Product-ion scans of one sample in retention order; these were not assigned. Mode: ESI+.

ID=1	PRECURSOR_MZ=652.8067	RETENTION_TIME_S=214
mass/charge;Relative intensity (%)
652.8049;100
129.1024;23
226.1179;18
544.2124;11
244.1324;10
258.1443;8
130.0866;8
276.1530;6
468.2019;5
344.1244;5
102.0560;5
147.1129;5
313.1453;5
213.0891;4
END

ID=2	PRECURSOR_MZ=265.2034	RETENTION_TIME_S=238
mass/charge;Relative intensity (%)
265.2027;100
244.1796;35
198.1575;17
235.1744;9
207.1616;8
206.1713;5
256.1957;4
245.1810;4
214.1711;3
205.1657;3
215.1760;3
119.0856;2
213.1634;2
176.1443;2
END

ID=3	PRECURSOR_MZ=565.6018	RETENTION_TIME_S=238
mass/charge;Relative intensity (%)
565.6039;100
129.1031;18
262.1403;10
213.0852;8
240.1339;8
226.1178;6
130.1058;6
344.1310;5
244.1272;5
409.2078;5
147.1126;4
405.2108;4
130.0871;3
410.2127;3
END

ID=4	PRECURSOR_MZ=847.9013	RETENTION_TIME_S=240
mass/charge;Relative intensity (%)
847.9028;100
129.1024;58
226.1186;25
409.2073;17
244.1273;17
262.1389;14
717.3372;10
410.2319;9
355.1606;9
726.3600;9
130.1039;9
838.9022;9
209.0906;8
240.1336;8
END

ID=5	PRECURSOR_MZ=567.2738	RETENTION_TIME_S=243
mass/charge;Relative intensity (%)
565.6047;100
129.1014;20
213.0862;13
244.1306;12
409.2022;12
262.1416;10
240.1363;10
567.2751;9
373.1826;7
559.9346;7
147.1100;7
202.0929;7
344.1194;7
184.1077;6
END

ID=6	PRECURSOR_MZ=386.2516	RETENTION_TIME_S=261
mass/charge;Relative intensity (%)
386.2520;100
158.1177;12
116.1069;5
116.0681;5
END

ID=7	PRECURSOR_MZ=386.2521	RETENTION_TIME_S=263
mass/charge;Relative intensity (%)
386.2531;100
158.1188;9
116.0701;6
END

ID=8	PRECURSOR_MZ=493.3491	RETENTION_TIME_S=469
mass/charge;Relative intensity (%)
184.0736;100
104.1075;20
478.3273;10
313.2700;6
124.9999;6
END

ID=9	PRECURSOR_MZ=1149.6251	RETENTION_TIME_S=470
mass/charge;Relative intensity (%)
518.3196;100
1149.6216;50
459.2457;33
519.3228;23
104.1087;23
520.3387;12
1013.6490;11
460.2563;9
461.2572;6
520.3105;5
END

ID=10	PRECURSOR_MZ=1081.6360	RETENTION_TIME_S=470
mass/charge;Relative intensity (%)
518.3190;100
1081.6335;23
1013.6576;22
519.3250;22
459.2457;16
1015.6605;11
1014.6521;10
104.1089;8
932.5411;5
105.1122;4
END

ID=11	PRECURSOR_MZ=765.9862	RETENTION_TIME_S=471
mass/charge;Relative intensity (%)
518.3199;100
459.2447;49
519.3240;24
460.2496;15
104.1074;13
520.3225;12
184.0750;7
461.2548;5
END

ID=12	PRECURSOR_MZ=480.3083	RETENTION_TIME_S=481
mass/charge;Relative intensity (%)
339.2897;100
104.1078;71
480.3047;64
184.0737;56
462.2988;34
125.0000;32
340.2900;22
341.2896;21
463.3018;16
309.3019;13
308.2975;13
216.0626;12
421.2055;11
166.0614;10
END

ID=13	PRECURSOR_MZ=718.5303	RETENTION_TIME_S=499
mass/charge;Relative intensity (%)
184.0740;100
133.0868;41
718.5304;22
177.1119;10
155.1804;7
117.0905;6
174.9491;5
185.0755;4
178.1174;4
125.0038;4
END

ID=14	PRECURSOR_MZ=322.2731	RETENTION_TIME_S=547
mass/charge;Relative intensity (%)
186.2221;100
322.2742;44
184.2042;32
END

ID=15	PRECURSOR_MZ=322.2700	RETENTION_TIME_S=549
mass/charge;Relative intensity (%)
186.2218;100
322.2684;35
END

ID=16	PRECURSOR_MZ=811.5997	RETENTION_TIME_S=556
mass/charge;Relative intensity (%)
184.0741;100
811.6092;21
808.5766;10
807.5696;8
627.5421;7
809.5809;6
185.0743;6
146.9828;6
200.9494;5
628.5367;4
END

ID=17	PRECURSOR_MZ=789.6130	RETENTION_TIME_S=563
mass/charge;Relative intensity (%)
184.0740;100
785.5875;21
786.5876;20
603.5316;11
185.0748;10
789.6106;8
186.0792;5
125.0031;5
120.9669;5
605.5476;4
787.5989;4
END

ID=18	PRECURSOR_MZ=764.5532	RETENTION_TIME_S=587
mass/charge;Relative intensity (%)
184.0741;100
185.0766;9
146.9864;6
577.5228;5
END

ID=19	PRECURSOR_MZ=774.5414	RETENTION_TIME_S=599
mass/charge;Relative intensity (%)
184.0735;100
774.5378;28
772.5972;21
770.5906;14
186.0803;14
731.4933;13
185.0757;11
771.5989;9
732.5070;7
200.9497;7
164.0083;7
633.5085;7
146.9817;6
754.5378;6
END

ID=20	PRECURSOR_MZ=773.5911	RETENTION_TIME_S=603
mass/charge;Relative intensity (%)
184.0733;100
769.5861;21
770.5893;20
185.0754;16
164.0096;10
186.0779;10
146.9859;7
773.6011;7
628.5416;6
125.0024;6
771.5936;5
731.5052;5
754.5237;4
END

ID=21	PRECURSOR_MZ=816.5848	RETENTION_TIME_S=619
mass/charge;Relative intensity (%)
816.5815;100
184.0731;51
146.9824;30
757.5128;18
633.5167;14
185.0716;12
813.6799;10
814.6649;9
814.5672;8
758.5184;5
137.1356;5
111.1226;4
611.5439;4
813.5289;4
END

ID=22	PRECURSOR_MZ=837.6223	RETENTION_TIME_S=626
mass/charge;Relative intensity (%)
184.0734;100
834.5923;26
146.9822;17
835.6000;12
833.5806;12
835.6596;11
837.6187;11
652.5935;8
185.0762;7
650.5148;7
653.5389;6
628.5370;5
124.9997;4
END

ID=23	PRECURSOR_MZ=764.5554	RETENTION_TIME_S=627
mass/charge;Relative intensity (%)
184.0741;100
764.5567;15
146.9827;9
185.0761;5
125.0016;5
END

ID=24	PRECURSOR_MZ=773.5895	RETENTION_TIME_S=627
mass/charge;Relative intensity (%)
184.0742;100
769.5909;23
770.5969;15
773.5861;12
185.0774;11
771.5876;7
124.9989;4
END

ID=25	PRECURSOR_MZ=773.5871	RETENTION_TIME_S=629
mass/charge;Relative intensity (%)
184.0732;100
769.5834;13
185.0771;10
770.5896;9
773.5883;8
771.5955;7
END

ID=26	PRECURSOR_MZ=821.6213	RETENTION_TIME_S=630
mass/charge;Relative intensity (%)
184.0736;100
818.5986;36
817.5914;34
819.5934;27
185.0791;23
146.9829;20
821.6204;17
806.5443;14
758.5137;10
125.0006;7
635.5098;5
END

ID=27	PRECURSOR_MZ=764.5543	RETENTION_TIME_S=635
mass/charge;Relative intensity (%)
184.0742;100
764.5508;14
146.9816;11
762.5985;4
END

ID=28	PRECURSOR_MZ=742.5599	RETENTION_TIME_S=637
mass/charge;Relative intensity (%)
184.0745;100
742.5602;19
146.9827;14
185.0765;5
537.4877;5
END

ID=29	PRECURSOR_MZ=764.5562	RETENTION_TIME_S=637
mass/charge;Relative intensity (%)
184.0742;100
764.5528;12
146.9824;11
END

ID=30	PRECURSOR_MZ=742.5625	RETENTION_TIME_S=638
mass/charge;Relative intensity (%)
184.0743;100
742.5651;26
146.9830;8
603.5338;4
185.0765;4
END

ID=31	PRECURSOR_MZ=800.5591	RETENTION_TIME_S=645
mass/charge;Relative intensity (%)
184.0729;100
797.6053;23
796.6044;19
185.0757;15
798.6176;14
784.5849;10
186.0816;9
800.5541;9
794.5808;9
790.5726;8
146.9825;7
743.4857;7
791.5714;6
769.5434;5
END

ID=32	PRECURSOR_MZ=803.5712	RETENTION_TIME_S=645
mass/charge;Relative intensity (%)
184.0739;100
623.5016;68
747.4913;51
146.9829;43
794.6189;20
748.5020;20
624.5059;18
743.4871;16
768.5755;16
601.5190;15
621.4693;14
602.5230;13
757.5147;11
800.6520;11
END

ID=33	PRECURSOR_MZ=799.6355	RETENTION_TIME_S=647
mass/charge;Relative intensity (%)
184.0738;100
795.6080;24
185.0759;20
796.6047;20
797.5925;13
125.0015;7
END

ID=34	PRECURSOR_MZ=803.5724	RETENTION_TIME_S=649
mass/charge;Relative intensity (%)
184.0727;100
623.5018;56
146.9821;49
747.4916;28
601.5177;23
624.5087;17
621.4804;16
748.4821;12
790.5579;12
801.6726;10
799.6508;10
784.5687;10
800.6702;9
185.0729;9
END

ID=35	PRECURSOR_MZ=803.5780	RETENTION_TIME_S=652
mass/charge;Relative intensity (%)
184.0737;100
146.9818;40
623.4974;39
794.5698;14
803.5779;13
601.5186;13
624.4966;13
747.4908;11
602.5223;11
784.5826;11
441.2431;8
747.5788;8
799.6771;7
744.4974;7
END

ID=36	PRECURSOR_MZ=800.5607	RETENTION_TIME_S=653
mass/charge;Relative intensity (%)
184.0731;100
796.5986;25
797.5986;20
798.5920;16
146.9828;16
800.5529;9
185.0743;9
794.5707;8
768.5404;7
743.4937;6
124.9995;6
186.0771;6
619.4961;6
627.5436;6
END

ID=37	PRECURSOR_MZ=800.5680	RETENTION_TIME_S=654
mass/charge;Relative intensity (%)
184.0738;100
798.6108;15
797.5977;14
796.5992;13
185.0785;10
790.5764;9
186.0752;8
146.9836;7
784.5905;7
769.5627;6
740.5369;5
743.4908;5
794.5634;5
780.5458;5
END

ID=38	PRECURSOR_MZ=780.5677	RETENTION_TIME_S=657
mass/charge;Relative intensity (%)
184.0742;100
780.5723;17
146.9815;7
END

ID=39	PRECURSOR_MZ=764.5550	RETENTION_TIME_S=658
mass/charge;Relative intensity (%)
184.0746;100
764.5580;13
146.9824;8
185.0766;5
125.0008;5
762.6016;5
627.5362;5
END

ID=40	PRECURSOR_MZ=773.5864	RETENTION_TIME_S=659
mass/charge;Relative intensity (%)
184.0739;100
773.5881;16
770.5981;8
185.0765;8
769.5909;6
END

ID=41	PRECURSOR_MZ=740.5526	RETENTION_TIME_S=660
mass/charge;Relative intensity (%)
184.0735;100
740.5503;17
146.9803;6
603.5317;6
185.0776;4
END

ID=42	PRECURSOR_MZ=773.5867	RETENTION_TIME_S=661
mass/charge;Relative intensity (%)
184.0740;100
773.5808;11
185.0757;9
770.6012;6
769.5896;5
125.0002;5
771.6035;4
END

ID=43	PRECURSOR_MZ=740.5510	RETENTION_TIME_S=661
mass/charge;Relative intensity (%)
184.0741;100
740.5482;9
603.5284;6
END

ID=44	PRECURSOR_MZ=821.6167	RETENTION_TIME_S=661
mass/charge;Relative intensity (%)
184.0726;100
146.9834;19
821.6227;18
818.5894;12
817.5859;11
185.0782;11
819.5780;7
753.6088;7
753.5647;7
627.5332;6
806.5689;5
104.1090;4
694.5036;4
END

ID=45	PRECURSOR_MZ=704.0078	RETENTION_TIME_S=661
mass/charge;Relative intensity (%)
184.0735;100
185.0757;8
125.0028;6
704.0071;5
END

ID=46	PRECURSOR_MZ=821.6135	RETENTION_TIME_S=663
mass/charge;Relative intensity (%)
184.0731;100
818.5906;31
821.6101;21
146.9826;14
817.5840;10
819.5770;10
185.0744;10
124.9978;8
570.5146;8
810.5928;6
754.5889;6
758.4939;5
573.4850;5
634.5113;4
END

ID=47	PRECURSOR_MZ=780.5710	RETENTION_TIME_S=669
mass/charge;Relative intensity (%)
184.0734;100
780.5668;16
146.9830;7
185.0769;5
778.5794;4
END

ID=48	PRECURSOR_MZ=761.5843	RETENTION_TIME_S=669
mass/charge;Relative intensity (%)
184.0741;100
758.5688;16
759.5735;16
761.5840;11
757.5572;8
185.0785;8
146.9829;6
125.0009;6
END

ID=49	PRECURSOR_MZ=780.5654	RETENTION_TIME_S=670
mass/charge;Relative intensity (%)
184.0734;100
780.5665;19
146.9805;10
756.5470;9
125.0001;7
185.0768;4
END

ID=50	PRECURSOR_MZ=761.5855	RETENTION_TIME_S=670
mass/charge;Relative intensity (%)
184.0736;100
758.5657;15
759.5691;13
761.5840;12
185.0765;10
757.5554;8
146.9816;6
756.5460;5
END

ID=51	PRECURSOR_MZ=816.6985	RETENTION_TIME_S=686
mass/charge;Relative intensity (%)
184.0742;100
813.6865;17
812.6005;12
813.6106;10
814.6804;10
185.0767;10
186.0767;8
760.5809;5
814.6202;5
125.0000;5
END

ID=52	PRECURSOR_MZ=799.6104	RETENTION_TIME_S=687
mass/charge;Relative intensity (%)
184.0744;100
796.6244;14
795.6099;11
782.5671;8
185.0769;8
760.5936;7
761.5825;6
797.5433;6
146.9834;5
784.5792;5
124.9998;5
797.6092;5
757.5525;5
756.5490;4
END

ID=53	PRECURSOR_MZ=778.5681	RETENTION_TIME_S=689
mass/charge;Relative intensity (%)
184.0746;100
146.9827;58
599.4989;27
577.5229;17
775.5388;17
775.6356;13
124.9996;13
774.5493;12
774.6290;12
756.5602;11
723.4936;11
637.5511;9
776.5476;9
776.6357;9
END

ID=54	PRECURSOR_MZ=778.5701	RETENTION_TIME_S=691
mass/charge;Relative intensity (%)
184.0740;100
146.9825;71
577.5176;38
599.5026;15
778.5764;13
775.5381;13
109.1013;12
776.5494;11
774.5310;11
441.2371;8
186.0804;8
467.2544;7
757.5592;7
760.5996;7
END

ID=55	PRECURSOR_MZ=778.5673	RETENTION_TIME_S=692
mass/charge;Relative intensity (%)
146.9827;100
184.0735;95
577.5137;29
756.5432;12
723.4978;12
599.4986;11
164.0096;11
361.2754;11
774.5345;10
775.5355;10
757.5536;9
133.1015;9
185.0777;8
463.2125;8
END

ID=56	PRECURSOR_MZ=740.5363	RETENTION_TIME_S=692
mass/charge;Relative intensity (%)
184.0740;100
736.5748;36
185.0773;25
737.5818;20
186.0788;19
146.9835;6
738.5819;6
603.5349;6
END

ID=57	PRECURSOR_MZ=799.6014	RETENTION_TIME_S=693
mass/charge;Relative intensity (%)
184.0739;100
185.0765;16
782.5569;14
796.6116;14
796.5215;11
760.5783;11
146.9818;8
783.5703;8
797.6036;8
795.6125;7
761.5865;7
797.5312;7
756.5444;6
125.0018;6
END

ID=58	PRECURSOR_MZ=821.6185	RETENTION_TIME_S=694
mass/charge;Relative intensity (%)
184.0719;100
146.9823;23
756.5465;21
760.5845;14
574.4717;10
818.5916;10
761.5747;9
573.4796;9
757.5283;9
551.4987;8
697.4783;7
762.5788;7
821.6259;6
END

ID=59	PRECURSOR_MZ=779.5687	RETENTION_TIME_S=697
mass/charge;Relative intensity (%)
146.9826;100
184.0743;84
599.5024;31
577.5224;30
724.4956;12
734.5632;12
723.4880;11
387.2850;10
578.5193;10
467.2484;8
756.5499;8
775.6307;8
775.5262;7
600.5047;6
END

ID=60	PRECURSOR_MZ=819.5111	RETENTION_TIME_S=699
mass/charge;Relative intensity (%)
184.0730;100
760.5793;19
185.0750;18
761.5891;13
361.2735;11
815.7012;11
816.6818;11
782.5728;9
337.2698;9
783.5539;8
338.2675;8
385.2834;7
816.5959;7
817.5019;7
END

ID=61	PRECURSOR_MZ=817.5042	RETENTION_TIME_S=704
mass/charge;Relative intensity (%)
184.0746;100
817.4989;15
814.6857;15
813.6818;10
185.0774;8
815.6872;7
338.2747;7
337.2715;6
362.2761;6
481.2340;6
186.0786;6
146.9822;6
760.5804;5
815.6274;5
END

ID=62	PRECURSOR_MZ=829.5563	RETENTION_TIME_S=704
mass/charge;Relative intensity (%)
184.0748;100
829.5573;24
146.9832;19
649.5220;18
757.5421;9
185.0779;8
627.5201;8
773.5071;7
825.5515;7
341.3053;6
826.5355;6
627.5553;5
125.0027;5
489.2229;5
END

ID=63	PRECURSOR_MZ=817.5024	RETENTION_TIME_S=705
mass/charge;Relative intensity (%)
184.0749;100
817.5036;15
814.6939;11
815.6975;10
813.6777;9
337.2763;7
629.5534;7
185.0779;6
760.5909;6
338.2795;6
339.2910;6
630.5581;4
459.2634;4
END

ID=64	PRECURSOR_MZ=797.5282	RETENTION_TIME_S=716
mass/charge;Relative intensity (%)
184.0732;100
794.6086;23
339.2868;17
146.9822;16
795.6037;13
782.5629;12
756.5580;11
760.5891;11
793.4860;8
185.0745;8
361.2752;7
761.5861;7
794.5018;6
783.5739;6
END

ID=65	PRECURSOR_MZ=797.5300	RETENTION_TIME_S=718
mass/charge;Relative intensity (%)
184.0742;100
339.2879;13
146.9831;13
794.6049;12
795.6080;11
185.0779;9
195.0008;5
793.4948;5
END

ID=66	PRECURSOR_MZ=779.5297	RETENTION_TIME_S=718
mass/charge;Relative intensity (%)
146.9821;100
184.0740;93
577.5183;37
599.4991;30
361.2675;12
578.5244;12
339.2899;11
756.5351;10
779.5414;10
387.2897;10
723.4901;7
637.5573;7
147.9859;7
123.1175;7
END

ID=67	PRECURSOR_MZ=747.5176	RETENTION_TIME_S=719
mass/charge;Relative intensity (%)
184.0733;100
311.2585;26
734.5685;24
339.2880;21
744.5888;12
185.0751;11
745.6004;11
313.2728;11
146.9816;8
603.5373;7
337.2734;7
561.4904;7
735.5715;7
239.2365;7
END

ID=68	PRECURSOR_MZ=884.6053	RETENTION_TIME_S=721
mass/charge;Relative intensity (%)
884.6062;100
283.0173;10
611.5454;7
146.9843;4
603.5113;4
722.5507;4
184.0762;4
817.5016;4
601.5302;3
578.5253;3
782.5573;3
850.5530;3
END

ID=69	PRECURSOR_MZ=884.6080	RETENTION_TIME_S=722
mass/charge;Relative intensity (%)
884.6080;100
283.0197;7
611.5363;3
782.5440;3
184.0755;2
END

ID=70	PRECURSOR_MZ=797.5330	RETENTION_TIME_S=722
mass/charge;Relative intensity (%)
184.0742;100
794.6039;21
795.5117;19
457.2357;15
339.2904;13
337.2737;13
795.6093;8
361.2774;8
797.5211;6
459.2444;5
760.5863;5
185.0768;4
146.9808;4
END

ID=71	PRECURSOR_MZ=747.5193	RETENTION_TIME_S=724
mass/charge;Relative intensity (%)
184.0742;100
337.2770;23
311.2594;16
313.2742;16
744.5847;14
125.0013;12
185.0777;10
603.5312;10
339.2888;10
314.2788;9
745.6021;8
711.5039;8
734.5735;7
735.5640;7
END

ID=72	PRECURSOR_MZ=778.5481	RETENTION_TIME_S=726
mass/charge;Relative intensity (%)
184.0739;100
146.9824;47
577.5167;21
599.5010;11
778.5534;8
339.2876;6
338.2764;5
185.0779;4
776.5251;4
END

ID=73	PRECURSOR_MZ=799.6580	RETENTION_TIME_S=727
mass/charge;Relative intensity (%)
184.0735;100
796.5146;32
795.5082;31
185.0765;15
459.2513;14
339.2837;14
797.6158;13
797.5129;13
796.6147;11
782.5754;10
460.2568;9
799.6558;9
760.5903;8
146.9796;7
END

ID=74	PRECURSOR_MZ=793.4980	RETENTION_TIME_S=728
mass/charge;Relative intensity (%)
339.2878;100
337.2736;82
184.0738;74
338.2741;26
340.2912;25
793.4961;20
195.0015;19
737.5091;17
457.2292;15
600.5029;12
601.5072;11
459.2462;11
738.5085;10
602.5173;7
END

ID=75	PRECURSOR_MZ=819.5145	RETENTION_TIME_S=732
mass/charge;Relative intensity (%)
184.0734;100
819.5153;85
626.5232;37
339.2917;33
195.0042;32
363.2903;28
760.5858;19
627.5251;18
364.2946;17
337.2758;15
815.6776;15
782.5773;14
817.4986;13
340.2893;13
END

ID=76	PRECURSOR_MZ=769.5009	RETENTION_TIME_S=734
mass/charge;Relative intensity (%)
184.0744;100
195.0054;41
760.5805;24
769.5023;21
576.5020;20
146.9833;18
577.5168;14
629.5434;8
756.5510;8
761.5792;8
185.0752;7
757.5529;6
599.5013;6
578.5134;5
END

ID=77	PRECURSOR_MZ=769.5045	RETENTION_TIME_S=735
mass/charge;Relative intensity (%)
184.0755;100
195.0036;37
760.5894;31
769.5046;31
576.5079;22
146.9841;21
577.5169;16
761.5886;12
185.0789;11
629.5536;11
757.5526;10
125.0039;7
756.5543;7
575.5087;7
END

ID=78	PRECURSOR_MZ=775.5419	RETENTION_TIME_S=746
mass/charge;Relative intensity (%)
184.0727;100
339.2884;57
760.5852;22
761.5894;17
146.9831;13
772.5137;12
340.2895;9
772.6121;9
773.6372;9
341.2958;8
185.0765;8
771.5022;7
266.2583;7
186.0745;7
END

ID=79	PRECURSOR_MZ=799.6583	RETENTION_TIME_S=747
mass/charge;Relative intensity (%)
184.0733;100
339.2881;42
797.5272;42
459.2451;34
195.0009;21
120.9664;13
340.2950;11
460.2474;9
797.6190;9
146.9825;9
799.6576;8
185.0731;8
782.5706;8
796.6234;8
END

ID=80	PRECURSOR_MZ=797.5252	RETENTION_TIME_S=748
mass/charge;Relative intensity (%)
184.0731;100
797.5258;47
339.2872;46
340.2913;29
459.2462;22
795.5076;22
195.0023;19
794.6019;13
341.2935;11
185.0760;10
795.5995;8
794.4953;7
120.9669;7
460.2500;6
END

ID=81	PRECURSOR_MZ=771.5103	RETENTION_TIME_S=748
mass/charge;Relative intensity (%)
184.0729;100
339.2882;33
771.5101;31
760.5790;26
433.2322;18
313.2711;18
459.2476;15
146.9819;15
769.4969;13
185.0742;12
340.2913;12
761.5875;12
756.5444;10
195.0007;10
END

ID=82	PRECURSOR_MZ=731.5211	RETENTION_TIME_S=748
mass/charge;Relative intensity (%)
184.0738;100
END

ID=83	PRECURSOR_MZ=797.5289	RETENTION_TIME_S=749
mass/charge;Relative intensity (%)
184.0737;100
339.2889;68
797.5288;57
459.2471;54
340.2928;46
195.0039;34
795.5050;21
794.5997;20
341.3018;17
460.2526;15
361.2744;12
782.5670;12
795.6028;10
794.5037;10
END

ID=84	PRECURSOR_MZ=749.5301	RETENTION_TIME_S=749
mass/charge;Relative intensity (%)
184.0727;100
339.2885;88
313.2749;55
340.2896;34
314.2746;18
746.5721;13
746.4932;12
734.5614;10
563.5005;10
124.9968;9
747.5718;7
726.4938;7
713.5044;7
186.0789;6
END

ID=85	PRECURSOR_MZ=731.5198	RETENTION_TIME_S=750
mass/charge;Relative intensity (%)
184.0741;100
END

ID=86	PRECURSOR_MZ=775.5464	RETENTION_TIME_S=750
mass/charge;Relative intensity (%)
184.0737;100
339.2892;99
340.2911;24
772.5193;13
146.9818;11
185.0787;11
773.5234;11
760.5845;10
772.5952;9
771.5139;9
125.0024;9
761.5869;9
603.5372;8
265.2508;6
END

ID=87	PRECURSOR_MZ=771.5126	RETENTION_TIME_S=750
mass/charge;Relative intensity (%)
184.0730;100
339.2897;54
771.5119;26
433.2326;17
146.9823;15
313.2726;14
761.5887;13
459.2468;11
760.5797;11
185.0749;11
195.0024;10
340.2926;9
314.2765;6
769.5710;6
END

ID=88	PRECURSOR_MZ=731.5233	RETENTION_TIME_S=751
mass/charge;Relative intensity (%)
184.0742;100
END

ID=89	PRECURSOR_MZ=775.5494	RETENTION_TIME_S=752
mass/charge;Relative intensity (%)
339.2888;100
184.0748;80
340.2941;19
772.5249;13
185.0765;7
771.5149;7
761.5760;6
459.2531;6
433.2339;6
773.6268;5
772.6237;5
757.5591;4
601.5150;4
734.5757;4
END

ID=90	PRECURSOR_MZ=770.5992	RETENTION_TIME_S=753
mass/charge;Relative intensity (%)
184.0746;100
339.2900;40
313.2757;22
340.2921;15
146.9812;14
314.2813;13
760.5905;12
761.5925;12
433.2324;10
459.2499;10
770.5933;9
713.5117;8
185.0781;7
768.5820;7
END

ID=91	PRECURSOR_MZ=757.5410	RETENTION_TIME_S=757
mass/charge;Relative intensity (%)
184.0749;100
125.0014;4
185.0762;4
END

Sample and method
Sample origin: Homo sapiens
Instrument: maXis
Study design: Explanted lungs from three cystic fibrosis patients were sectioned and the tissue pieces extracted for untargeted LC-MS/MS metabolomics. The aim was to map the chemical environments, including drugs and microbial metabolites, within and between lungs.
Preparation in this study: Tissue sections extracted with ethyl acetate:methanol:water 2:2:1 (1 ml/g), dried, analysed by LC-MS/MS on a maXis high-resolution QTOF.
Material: lung tissue
Extract: ethyl acetate:methanol:water 2:2:1
Clinical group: cystic fibrosis
Data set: Cystic Fibrosis Human lung tissue
